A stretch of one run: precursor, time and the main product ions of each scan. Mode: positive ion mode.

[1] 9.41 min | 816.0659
115.0745 (10)
117.0919 (28)
175.1324 (21)
196.8628 (10)
215.1405 (12)
233.1739 (12)
349.2608 (8)
505.3328 (11)
621.4147 (9)
737.4989 (13)
785.5098 (13)
786.0150 (9)
814.5446 (22)
816.0641 (100)

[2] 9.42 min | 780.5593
87.0455 (100)
117.0914 (25)
145.0857 (21)
157.1236 (21)
200.1210 (33)
203.1286 (59)
233.1737 (28)
261.1704 (23)
284.8200 (19)
291.2186 (20)
341.1861 (28)
417.2455 (18)
473.2610 (19)
765.4962 (21)

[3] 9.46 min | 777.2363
223.0668 (56)
239.0917 (21)
285.0096 (19)
299.0607 (45)
355.0723 (100)
356.0730 (36)
357.0668 (25)
359.0267 (55)
360.0304 (25)
361.0267 (18)
371.1000 (19)
373.0836 (19)
429.0871 (39)
445.1181 (27)

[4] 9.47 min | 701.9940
157.1238 (82)
175.1310 (88)
177.1177 (100)
206.1380 (56)
219.1374 (68)
233.1744 (83)
254.1397 (65)
371.2346 (72)
487.3306 (74)
661.4400 (93)
681.4633 (70)
682.4769 (61)
698.9464 (65)
699.4647 (84)

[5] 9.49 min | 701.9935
99.0804 (51)
107.9705 (46)
157.1207 (74)
212.1348 (44)
215.1698 (47)
233.1768 (73)
258.0974 (46)
351.8038 (53)
481.5846 (49)
653.4532 (47)
681.9747 (45)
698.4554 (100)
698.9414 (68)
698.9786 (54)

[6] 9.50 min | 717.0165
97.0653 (35)
99.0817 (40)
117.0921 (40)
157.1222 (57)
157.1440 (32)
159.1363 (38)
162.0526 (29)
164.9104 (38)
175.1375 (38)
195.0052 (100)
215.1654 (31)
331.2407 (29)
452.9941 (31)
487.3251 (29)

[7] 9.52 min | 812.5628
87.0467 (100)
88.0497 (14)
117.0945 (35)
145.0871 (15)
175.1344 (16)
200.1202 (13)
203.1296 (48)
359.2087 (13)
417.2452 (28)
515.3212 (14)
589.3610 (15)
591.3687 (14)
765.4987 (14)
791.5368 (21)

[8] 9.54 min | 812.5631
87.0471 (100)
97.0693 (16)
117.0943 (25)
145.0879 (33)
200.1258 (21)
203.1297 (55)
217.1806 (18)
233.1769 (17)
261.1741 (40)
341.1980 (29)
359.2066 (19)
475.2784 (22)
707.4572 (17)
791.5237 (27)

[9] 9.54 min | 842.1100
117.0920 (74)
175.1354 (68)
177.1230 (30)
186.1253 (54)
215.1511 (45)
233.1703 (100)
255.1517 (37)
273.1914 (29)
291.2175 (63)
313.1989 (38)
342.7764 (33)
371.2648 (30)
447.3051 (36)
545.3704 (45)

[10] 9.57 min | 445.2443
124.0958 (9)
134.9851 (11)
149.1352 (9)
184.8910 (14)
185.1476 (8)
190.9133 (8)
213.0150 (9)
294.0928 (9)
341.1947 (9)
399.2380 (35)
404.9691 (9)
443.2892 (9)
443.3355 (12)
445.2426 (100)

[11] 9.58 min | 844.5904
59.9243 (10)
117.0904 (25)
157.1219 (10)
175.1367 (16)
216.8370 (10)
233.1764 (16)
301.0608 (11)
389.2702 (15)
400.7314 (15)
448.2982 (10)
500.7982 (11)
603.4185 (10)
814.6310 (10)
844.5856 (100)

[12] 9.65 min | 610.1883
149.0465 (28)
167.0572 (60)
221.0849 (42)
239.0966 (83)
267.0006 (29)
281.0543 (26)
285.0127 (72)
286.0128 (36)
299.0641 (90)
355.0715 (100)
356.0731 (58)
357.0713 (25)
415.0403 (23)
418.9959 (25)

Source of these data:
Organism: Staphylococcus aureus
MS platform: maxis
Preparation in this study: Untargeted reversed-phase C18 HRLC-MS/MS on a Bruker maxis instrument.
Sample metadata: medium: CA-MHB
Title: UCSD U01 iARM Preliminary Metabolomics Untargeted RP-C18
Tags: UCSD U01
